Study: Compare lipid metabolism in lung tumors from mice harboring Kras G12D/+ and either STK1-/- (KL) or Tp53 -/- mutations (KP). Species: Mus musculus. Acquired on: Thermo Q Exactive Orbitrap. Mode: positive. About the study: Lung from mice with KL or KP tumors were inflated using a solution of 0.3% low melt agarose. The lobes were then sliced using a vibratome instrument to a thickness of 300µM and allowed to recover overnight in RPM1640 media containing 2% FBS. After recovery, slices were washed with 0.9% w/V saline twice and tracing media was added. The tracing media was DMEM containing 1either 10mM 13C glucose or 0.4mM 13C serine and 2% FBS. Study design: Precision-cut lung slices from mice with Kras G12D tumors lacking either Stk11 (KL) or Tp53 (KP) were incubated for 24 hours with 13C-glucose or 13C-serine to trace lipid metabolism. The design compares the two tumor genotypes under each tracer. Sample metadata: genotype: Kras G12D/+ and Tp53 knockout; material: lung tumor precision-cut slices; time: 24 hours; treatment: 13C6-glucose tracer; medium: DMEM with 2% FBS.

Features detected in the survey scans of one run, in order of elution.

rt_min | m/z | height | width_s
14.74 | 912.799 | 7.2e5 | 12
14.75 | 882.761 | 2.3e6 | 28
14.75 | 977.838 | 2.0e6 | 26
14.75 | 589.555 | 1.4e6 | 14
14.76 | 906.789 | 3.1e6 | 20
14.76 | 955.843 | 2.7e6 | 28
14.76 | 886.821 | 9.1e5 | 24
14.76 | 1007.874 | 8.9e5 | 15
14.76 | 853.858 | 7.9e5 | 15
14.77 | 1414.975 | 1.3e6 | 9
14.77 | 1498.409 | 1.3e6 | 18
14.77 | 832.726 | 1.2e6 | 21
14.77 | 816.648 | 8.3e5 | 8
14.77 | 862.733 | 7.7e5 | 13
14.77 | 885.813 | 7.4e5 | 19
14.77 | 865.787 | 1.3e6 | 19
14.77 | 978.841 | 9.0e5 | 17
14.77 | 657.581 | 8.8e5 | 8
14.77 | 883.807 | 7.9e5 | 12
14.78 | 849.845 | 1.9e6 | 15
14.78 | 956.845 | 1.6e6 | 27
14.78 | 1419.931 | 6.8e5 | 9
14.78 | 914.799 | 6.5e5 | 15
14.79 | 841.817 | 4.1e6 | 19
14.79 | 552.497 | 2.1e6 | 18
14.79 | 1500.410 | 1.9e6 | 18
14.79 | 855.776 | 1.1e6 | 13
14.79 | 958.860 | 9.5e5 | 31
14.79 | 1633.496 | 7.9e5 | 6
14.79 | 1631.490 | 7.1e5 | 14
14.79 | 707.541 | 7.1e5 | 14
14.80 | 845.831 | 3.4e6 | 17
14.80 | 896.709 | 3.4e6 | 16
14.80 | 720.665 | 1.1e6 | 20
14.81 | 648.592 | 6.2e6 | 6
14.81 | 600.506 | 1.5e6 | 27
14.81 | 881.801 | 7.1e5 | 15
14.82 | 952.833 | 2.7e6 | 18
14.82 | 632.569 | 1.8e6 | 19
14.82 | 937.794 | 1.4e6 | 18
14.82 | 1503.408 | 8.9e5 | 13
14.82 | 878.762 | 8.2e5 | 18
14.82 | 884.809 | 7.6e5 | 20
14.82 | 932.775 | 7.1e5 | 16
14.83 | 848.841 | 1.5e6 | 16
14.83 | 851.851 | 1.3e6 | 12
14.84 | 624.592 | 4.1e6 | 14
14.84 | 846.835 | 2.2e6 | 19
14.84 | 549.488 | 2.0e6 | 19
14.84 | 861.731 | 1.3e6 | 21
14.84 | 928.774 | 9.0e5 | 10
14.84 | 650.599 | 8.3e5 | 5
14.84 | 843.824 | 4.1e6 | 18
14.84 | 931.773 | 9.2e5 | 25
14.84 | 852.765 | 9.0e5 | 4
14.84 | 580.528 | 8.3e5 | 18
14.85 | 940.738 | 6.8e6 | 11
14.85 | 827.710 | 3.9e6 | 20
14.85 | 847.838 | 2.8e6 | 16
14.85 | 821.663 | 9.0e5 | 12
14.85 | 523.472 | 7.9e5 | 13
14.85 | 1630.487 | 7.2e5 | 18
14.85 | 922.721 | 6.2e5 | 5
14.86 | 916.738 | 3.4e6 | 31
14.86 | 868.730 | 3.3e6 | 17
14.86 | 862.711 | 3.3e6 | 7
14.86 | 934.785 | 1.6e6 | 23
14.86 | 843.683 | 1.1e6 | 16
14.86 | 850.848 | 9.9e5 | 16
14.86 | 849.773 | 9.5e5 | 9
14.87 | 846.748 | 4.0e6 | 7
14.87 | 828.684 | 1.2e6 | 10
14.87 | 938.797 | 8.7e5 | 26
14.87 | 698.641 | 7.6e5 | 5
14.87 | 887.823 | 7.6e5 | 19
14.88 | 980.278 | 1.9e6 | 6
14.88 | 890.724 | 1.6e6 | 10
14.88 | 858.694 | 1.0e6 | 11
14.89 | 828.738 | 9.0e5 | 8
14.89 | 998.817 | 8.0e5 | 16
14.89 | 660.665 | 6.5e5 | 7
14.90 | 936.838 | 8.2e5 | 26
14.91 | 881.757 | 3.3e6 | 29
14.91 | 804.684 | 1.0e6 | 9
14.91 | 859.785 | 1.0e6 | 14
14.93 | 947.879 | 1.7e6 | 21
14.93 | 851.790 | 1.0e6 | 4
14.93 | 801.684 | 9.5e5 | 8
14.93 | 942.808 | 7.6e5 | 30
14.93 | 1002.838 | 7.1e5 | 14
14.93 | 555.517 | 6.8e5 | 24
14.94 | 929.792 | 1.5e6 | 13
14.95 | 735.573 | 4.5e6 | 16
14.95 | 737.579 | 3.7e6 | 2
14.95 | 782.569 | 2.1e6 | 5
14.95 | 718.574 | 2.0e6 | 2
14.95 | 786.601 | 1.5e6 | 4
14.95 | 811.669 | 1.4e6 | 3
14.95 | 759.573 | 1.4e6 | 6
14.95 | 692.618 | 1.3e6 | 7
